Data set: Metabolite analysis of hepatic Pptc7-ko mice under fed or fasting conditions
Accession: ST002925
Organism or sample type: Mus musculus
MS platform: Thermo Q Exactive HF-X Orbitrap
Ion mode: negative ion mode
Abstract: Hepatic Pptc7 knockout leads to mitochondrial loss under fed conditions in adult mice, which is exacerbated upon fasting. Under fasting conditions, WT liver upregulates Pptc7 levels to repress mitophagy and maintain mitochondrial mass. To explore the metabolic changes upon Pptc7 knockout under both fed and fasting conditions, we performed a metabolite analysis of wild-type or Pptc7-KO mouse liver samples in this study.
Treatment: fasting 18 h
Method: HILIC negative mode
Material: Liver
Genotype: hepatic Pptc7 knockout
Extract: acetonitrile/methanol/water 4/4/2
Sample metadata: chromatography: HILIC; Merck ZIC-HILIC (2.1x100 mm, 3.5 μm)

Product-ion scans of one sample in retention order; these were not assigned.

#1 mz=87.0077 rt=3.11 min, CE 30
87.0077 100
59.0127 4

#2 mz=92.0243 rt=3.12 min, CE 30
92.0244 100
65.0134 16

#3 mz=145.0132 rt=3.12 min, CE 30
99.0201 100

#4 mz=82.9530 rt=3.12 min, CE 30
82.9531 100
66.9581 4

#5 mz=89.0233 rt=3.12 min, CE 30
89.0234 100
87.0437 1
87.0077 2
71.0127 1
66.8954 1
62.0026 1

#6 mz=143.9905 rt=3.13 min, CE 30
140.8861 6
61.9872 100

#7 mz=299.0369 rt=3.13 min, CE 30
231.9814 12
136.0336 100
136.0273 28
135.0301 80
119.9460 35
112.9562 10
74.9972 8
61.9872 28

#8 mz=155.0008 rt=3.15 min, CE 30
59.0127 100
58.9834 2

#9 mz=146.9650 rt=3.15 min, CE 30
61.9873 100
57.9746 5

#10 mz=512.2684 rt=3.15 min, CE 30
512.2682 100

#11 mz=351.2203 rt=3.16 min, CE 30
351.2176 38
332.9420 2
332.8459 7
314.8735 3
300.0576 3
292.8913 3
274.8814 3
273.1950 21
269.2487 3
269.2127 3
269.0262 3
255.2329 100
254.9062 2
226.9317 4
157.0128 3
137.0345 3
135.0303 5
116.9272 3
96.9592 2
89.0235 2
61.9873 3

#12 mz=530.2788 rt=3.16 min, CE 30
530.2795 100
456.1163 3
437.1171 2
372.2113 2
336.8712 2
330.0324 6
233.8194 3
224.0697 2
221.9996 3
197.9887 4
180.0282 2
111.0190 3
93.0295 2
64.0640 2
61.9873 3
